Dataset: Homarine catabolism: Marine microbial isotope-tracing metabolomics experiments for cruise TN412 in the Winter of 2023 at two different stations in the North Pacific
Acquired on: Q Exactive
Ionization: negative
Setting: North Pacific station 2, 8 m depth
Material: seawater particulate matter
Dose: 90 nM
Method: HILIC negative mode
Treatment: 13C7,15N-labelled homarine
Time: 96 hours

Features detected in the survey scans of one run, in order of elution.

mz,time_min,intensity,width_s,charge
79.029,17.89,1.2e5,35,-
164.082,17.89,1.1e5,12,-
84.027,17.89,1.1e5,22,-
200.094,17.89,1.0e5,28,-
94.003,17.89,1.0e5,30,-
151.062,17.89,9.6e4,27,-
204.089,17.89,9.1e4,8,-
94.040,17.89,9.0e4,7,-
154.061,17.89,8.6e4,44,-
203.093,17.89,8.5e4,22,-
97.003,17.89,8.3e4,10,-
115.014,17.89,8.1e4,16,-
119.035,17.89,7.7e4,53,-
148.062,17.89,7.6e4,6,-
72.992,17.89,7.4e4,34,-
155.035,17.89,7.0e4,15,-
123.030,17.89,6.3e4,32,-
96.044,17.89,6.2e4,34,-
181.051,17.89,6.0e4,12,-
112.050,17.89,5.9e4,11,-
188.094,17.89,5.5e4,54,-
218.068,17.89,5.4e4,13,-
141.066,17.89,5.2e4,30,-
237.089,17.89,4.8e4,12,-
203.057,17.89,4.8e4,36,-
119.048,17.89,4.8e4,8,-
163.070,17.89,4.5e4,16,-
224.094,17.89,4.5e4,6,-
232.084,17.89,4.4e4,24,-
147.067,17.91,3.5e5,45,-
133.040,17.91,1.7e5,39,-
160.062,17.91,1.2e5,13,-
161.082,17.91,1.1e5,22,-
156.056,17.91,1.0e5,19,-
107.037,17.91,9.9e4,29,-
142.040,17.91,9.0e4,27,-
228.089,17.91,8.7e4,25,-
73.016,17.91,8.5e4,22,-
176.046,17.91,7.5e4,17,-
147.030,17.91,7.2e4,9,-
172.051,17.91,6.4e4,27,-
230.105,17.91,6.2e4,28,-
207.088,17.91,5.9e4,7,-
165.041,17.91,5.8e4,10,-
141.030,17.91,5.3e4,46,-
168.041,17.91,4.4e4,7,-
162.078,17.92,8.6e4,15,-
159.030,17.92,7.2e4,5,-
108.044,17.92,6.3e4,8,-
215.068,17.92,4.4e4,35,-
164.046,17.94,1.5e5,30,-
158.072,17.94,6.5e4,41,-
249.970,17.94,4.9e4,30,-
135.944,17.96,3.7e5,66,-
61.002,17.96,1.3e5,7,-
112.936,17.97,4.3e5,14,-
116.034,17.97,5.8e4,47,-
137.071,17.97,4.3e4,32,-
149.054,17.99,5.7e4,71,-
240.089,18.00,4.4e4,19,-
61.017,18.02,2.6e5,10,-
162.030,18.05,6.7e4,37,-
109.941,18.08,7.1e4,64,-
164.065,18.08,6.1e4,23,-
212.235,18.08,4.7e4,13,-
137.035,18.11,1.7e5,32,-
127.050,18.11,9.7e4,45,-
117.020,18.11,9.0e4,10,-
93.020,18.11,4.5e4,8,-
165.077,18.13,1.1e5,41,-
112.998,18.13,6.3e4,34,-
217.073,18.13,4.2e4,7,-
152.046,18.14,1.3e5,25,-
210.059,18.14,1.1e5,19,-
173.977,18.14,5.7e4,64,-
219.088,18.14,5.3e4,9,-
249.970,18.14,5.2e4,29,-
61.017,18.16,3.7e5,17,-
133.984,18.16,1.7e5,401,-
212.132,18.16,5.0e4,111,-
146.046,18.16,4.3e4,21,-
184.937,18.19,5.4e4,54,-
222.929,18.19,4.8e4,52,-
117.020,18.20,1.0e5,3,-
101.034,18.20,4.7e4,62,-
119.048,18.22,4.5e4,6,-
61.002,18.23,2.4e5,6,-
283.637,18.23,4.2e4,84,-
99.925,18.28,4.8e4,13,-
61.004,18.28,4.2e4,6,-
263.912,18.30,5.2e4,10,-
214.933,18.33,5.8e4,162,-
61.027,18.36,7.1e4,33,-
241.923,18.36,4.8e4,18,-
61.001,18.37,2.0e5,9,-
200.057,18.37,5.8e4,28,-
211.912,18.37,5.7e4,32,-
123.038,18.37,4.9e4,6,-
96.044,18.37,4.9e4,8,-
91.021,18.39,1.5e5,122,-
151.039,18.40,4.7e4,8,-
76.987,18.42,2.9e5,4,-
107.037,18.42,6.1e4,5,-
146.054,18.42,5.8e4,11,-
155.035,18.42,4.5e4,19,-
232.084,18.42,4.5e4,7,-
117.019,18.44,8.0e4,8,-
149.035,18.44,5.7e4,17,-
199.073,18.44,5.5e4,17,-
108.044,18.44,5.0e4,17,-
242.105,18.44,4.7e4,7,-
72.992,18.44,4.7e4,21,-
128.034,18.44,4.2e4,17,-
174.974,18.50,5.7e4,31,-
212.018,18.50,4.2e4,15,-
76.987,18.53,2.1e5,6,-
214.081,18.54,1.2e5,30,-
207.953,18.54,5.3e4,91,-
148.112,18.56,5.3e4,49,-
61.017,18.57,4.2e5,5,-
172.976,18.57,1.5e5,182,-
274.909,18.57,6.5e4,13,-
241.084,18.57,5.5e4,41,-
220.084,18.57,5.3e4,22,-
229.084,18.57,4.3e4,18,-
217.073,18.61,4.6e4,23,-
61.036,18.67,5.9e4,45,-
118.040,18.68,4.0e5,58,1
119.024,18.68,1.6e5,9,-
145.097,18.68,1.1e5,21,-
141.066,18.68,5.1e4,63,-
211.073,18.68,4.9e4,9,-
98.966,18.70,5.1e4,42,-
199.073,18.70,4.7e4,7,-
218.105,18.70,4.4e4,7,-
61.017,18.71,4.6e5,8,-
211.912,18.73,7.4e4,7,-
61.027,18.74,8.2e4,28,-
128.034,18.74,4.8e4,21,-
61.017,18.76,3.5e5,7,-
229.084,18.76,5.2e4,25,-
174.974,18.76,4.9e4,13,-
212.240,18.76,4.4e4,6,-
61.036,18.78,6.9e4,7,-
117.020,18.79,1.1e5,15,-
205.073,18.79,1.0e5,11,-
107.037,18.79,9.2e4,10,-
71.013,18.79,6.7e4,46,-
121.059,18.79,6.1e4,28,-
155.035,18.79,5.8e4,15,-
207.088,18.79,5.4e4,15,-
185.046,18.79,4.7e4,7,-
219.088,18.79,4.6e4,47,-
243.100,18.79,4.5e4,30,-
155.045,18.81,4.2e4,8,-
149.035,18.82,6.7e4,17,-
115.014,18.82,6.1e4,41,-
255.100,18.82,4.9e4,19,-
131.043,18.82,4.6e4,18,-
93.028,18.82,4.4e4,12,-
92.013,18.85,4.3e4,12,-
214.081,18.87,1.2e5,25,-
109.003,18.87,4.9e4,6,-
220.944,18.91,5.6e4,18,-
149.962,18.91,5.0e4,6,-
232.084,18.95,4.6e4,5,-
118.941,18.96,2.2e5,5,-
61.036,18.96,6.2e4,8,-
61.027,18.98,6.3e4,14,-
61.002,19.01,6.7e4,6,-
92.013,19.02,5.7e4,14,-
215.093,19.02,4.6e4,11,-
61.036,19.02,4.5e4,7,-
78.958,19.04,1.9e5,12,-
117.019,19.04,6.2e4,13,-
260.861,19.05,6.5e4,13,-
61.005,19.05,5.7e4,6,-
138.931,19.07,2.1e5,10,-
167.927,19.08,4.4e4,8,-
240.896,19.10,4.7e4,9,-
76.990,19.13,4.1e5,99,-
300.854,19.13,5.9e4,12,-
260.874,19.13,5.3e4,8,-
87.019,19.16,5.0e4,34,-
124.039,19.18,4.6e4,21,-
156.056,19.19,1.1e5,5,-
211.912,19.19,5.5e4,9,-
190.062,19.19,5.0e4,20,-
95.024,19.21,4.6e5,29,-
159.067,19.21,4.1e5,15,1
116.024,19.21,2.1e5,65,-
146.071,19.21,2.1e5,41,-
133.040,19.21,1.9e5,11,-
89.013,19.21,1.8e5,21,-
137.035,19.21,1.8e5,29,-
96.056,19.21,1.8e5,42,-
202.073,19.21,1.6e5,53,-
113.035,19.21,1.6e5,69,-
198.078,19.21,1.6e5,11,-
201.078,19.21,1.2e5,6,-
117.020,19.21,1.1e5,6,-
162.078,19.21,1.1e5,5,-
165.077,19.21,1.1e5,18,-
108.039,19.21,1.0e5,13,-
143.035,19.21,1.0e5,7,-
204.089,19.21,1.0e5,5,-
137.046,19.21,9.9e4,21,-
228.089,19.21,9.7e4,12,-
94.004,19.21,9.6e4,16,-
191.057,19.21,9.5e4,33,-
142.040,19.21,8.9e4,78,-
117.045,19.21,7.1e4,17,-
196.062,19.21,7.0e4,11,-
185.046,19.21,6.9e4,42,-
199.062,19.21,6.4e4,61,-
230.105,19.21,6.2e4,97,-
119.035,19.21,5.8e4,42,-
141.030,19.21,5.5e4,45,-
255.100,19.21,5.0e4,41,-
182.056,19.21,4.9e4,31,-
207.953,19.21,4.5e4,13,-
153.030,19.21,4.4e4,33,-
188.094,19.21,4.2e4,14,-
96.959,19.22,1.6e5,55,-
114.019,19.22,1.2e5,31,-
104.024,19.22,1.1e5,26,-
203.093,19.22,8.9e4,12,-
147.055,19.22,7.7e4,19,-
220.084,19.22,5.7e4,7,-
123.038,19.22,5.4e4,25,-
107.060,19.22,5.3e4,10,-
212.132,19.22,4.6e4,50,-
64.018,19.22,4.3e4,6,-
158.054,19.24,5.1e4,12,-
168.041,19.24,4.4e4,37,-
87.044,19.27,1.9e5,293,-
184.937,19.27,4.5e4,6,-
81.045,19.30,4.7e5,6,1
61.001,19.32,1.8e5,8,-
125.071,19.32,4.3e4,53,-
61.027,19.35,7.5e4,44,-
245.914,19.35,5.2e4,10,-
214.081,19.36,1.3e5,23,-
78.918,19.38,4.3e4,17,-
128.034,19.39,5.7e4,12,-
173.104,19.42,2.9e5,23,-
192.077,19.44,5.0e4,18,-
123.067,19.44,4.4e4,27,-
119.024,19.46,2.2e5,88,-
131.082,19.46,1.0e5,17,-
138.019,19.46,6.7e4,10,-
211.073,19.46,4.9e4,47,-
186.067,19.46,4.3e4,6,-
76.987,19.47,3.9e5,8,-
110.024,19.49,8.3e4,25,-
116.034,19.49,5.7e4,23,-
272.924,19.53,7.1e4,10,-
95.024,19.55,3.3e5,5,-
89.013,19.55,2.0e5,36,-
185.083,19.55,1.0e5,9,-
207.088,19.55,7.2e4,16,-
135.038,19.55,5.3e4,12,-
168.077,19.55,4.6e4,12,-
229.084,19.55,4.5e4,31,-
189.041,19.55,4.3e4,10,-
191.093,19.56,9.3e4,25,-
210.078,19.56,9.0e4,13,-
117.020,19.56,8.6e4,23,-
217.073,19.56,6.4e4,19,-
215.094,19.56,5.7e4,33,-
158.054,19.58,5.2e4,5,-
199.073,19.58,4.7e4,42,-
249.970,19.58,4.3e4,38,-
118.004,19.58,4.3e4,18,-
82.040,19.59,3.7e5,16,-
61.017,19.61,4.1e5,6,-
182.056,19.61,6.6e4,19,-
241.084,19.61,5.1e4,22,-
115.029,19.63,8.5e4,10,-
107.037,19.63,7.7e4,13,-
211.912,19.63,5.7e4,18,-
188.094,19.63,4.8e4,34,-
61.017,19.64,3.8e5,6,-
174.078,19.64,8.9e4,9,-
61.036,19.64,7.6e4,97,-
164.065,19.64,5.9e4,75,-
239.105,19.64,4.5e4,19,-
220.944,19.69,4.6e4,15,-
102.055,19.69,4.2e4,32,-
61.001,19.70,2.0e5,6,-
222.930,19.72,6.5e4,39,-
119.043,19.73,4.6e4,33,-
228.933,19.73,4.4e4,8,-
212.236,19.78,5.0e4,32,-
93.008,19.80,3.2e5,53,-
117.020,19.80,1.3e5,11,-
185.083,19.80,1.1e5,14,-
148.062,19.80,7.6e4,22,-
203.057,19.80,7.2e4,32,-
180.077,19.80,7.1e4,36,-
108.044,19.80,6.2e4,30,-
241.084,19.80,5.3e4,14,-
244.084,19.80,4.7e4,10,-
128.034,19.80,4.5e4,29,-
158.046,19.81,1.0e5,13,-
188.057,19.81,1.0e5,18,-
214.933,19.81,5.8e4,41,-
141.066,19.81,5.0e4,24,-
226.073,19.83,5.1e4,53,-
232.084,19.83,5.0e4,53,-
178.915,19.83,4.9e4,8,-
173.977,19.83,4.4e4,66,-
211.912,19.84,5.3e4,11,-
168.077,19.84,5.3e4,16,-
99.055,19.86,4.8e4,48,-
76.987,19.87,3.0e5,6,-
87.019,19.87,6.0e4,32,-
215.009,19.87,5.3e4,87,-
93.028,19.87,4.4e4,6,-
155.035,19.89,6.1e4,55,-
192.077,19.89,5.4e4,17,-
243.100,19.89,5.3e4,62,-
61.027,19.90,7.1e4,57,-
117.020,19.90,5.9e4,4,-
122.071,19.94,6.2e4,16,-
168.041,19.94,5.8e4,21,-
157.011,19.94,4.3e4,8,-
112.998,19.95,5.0e4,14,-
117.020,19.97,7.2e4,7,-
119.048,19.97,5.8e4,19,-
136.014,19.97,5.3e4,10,-
220.084,20.00,4.5e4,6,-
170.047,20.01,4.5e4,7,-
207.953,20.03,5.4e4,46,-
61.005,20.04,4.9e4,11,-
218.068,20.04,4.5e4,16,-
174.974,20.07,5.3e4,49,-
261.913,20.07,4.2e4,26,-
117.020,20.09,9.1e4,5,-
182.056,20.09,5.2e4,18,-
109.003,20.09,5.2e4,16,-
229.084,20.09,4.3e4,16,-
211.074,20.12,5.1e4,17,-
232.084,20.12,5.1e4,14,-
155.045,20.12,4.9e4,14,-
76.990,20.15,4.0e5,65,-
76.987,20.17,3.7e5,5,-
69.016,20.17,6.8e4,16,-
139.062,20.17,5.5e4,15,-
241.084,20.17,4.5e4,18,-
82.040,20.18,4.3e5,38,-
117.019,20.18,7.6e4,4,-
61.017,20.20,3.5e5,4,-
85.003,20.20,5.8e4,34,-
238.949,20.20,5.2e4,69,-
249.970,20.20,5.0e4,30,-
96.019,20.20,5.0e4,33,-
230.068,20.20,4.8e4,12,-
220.084,20.20,4.6e4,12,-
170.047,20.20,4.5e4,6,-
96.044,20.20,4.2e4,57,-
117.019,20.24,7.3e4,5,-
134.981,20.26,1.9e5,211,-
92.049,20.26,1.3e5,57,-
80.916,20.26,4.7e4,58,-
94.004,20.29,8.8e4,10,-
128.034,20.29,4.4e4,17,-
117.020,20.31,7.8e4,22,-
98.966,20.32,4.4e4,31,-
210.059,20.34,1.2e5,14,-
188.954,20.34,6.7e4,31,-
115.050,20.34,4.9e4,29,-
157.011,20.35,5.2e4,9,-
230.105,20.37,5.1e4,6,-
61.028,20.37,4.4e4,7,-
214.082,20.45,1.3e5,11,-
112.050,20.45,4.7e4,22,-
190.062,20.45,4.2e4,14,-
61.004,20.48,5.7e4,21,-
153.030,20.49,5.0e4,22,-
107.037,20.51,7.9e4,15,-
203.057,20.51,4.8e4,6,-
263.912,20.52,4.8e4,22,-
112.998,20.52,4.7e4,19,-
68.024,20.52,4.3e4,12,-
192.077,20.54,4.6e4,13,-
135.982,20.57,5.4e4,5,-
157.011,20.57,4.2e4,8,-
212.018,20.58,4.6e4,61,-
76.987,20.60,4.4e5,4,-
98.966,20.62,4.5e4,26,-
61.001,20.63,3.7e5,10,-
214.080,20.66,1.5e5,120,-
117.928,20.66,4.4e4,4,-
212.132,20.66,4.3e4,52,-
190.918,20.72,4.7e4,34,-
61.017,20.75,3.9e5,8,-
117.020,20.75,8.1e4,7,-
116.034,20.83,6.1e4,35,-
219.088,20.83,6.0e4,23,-
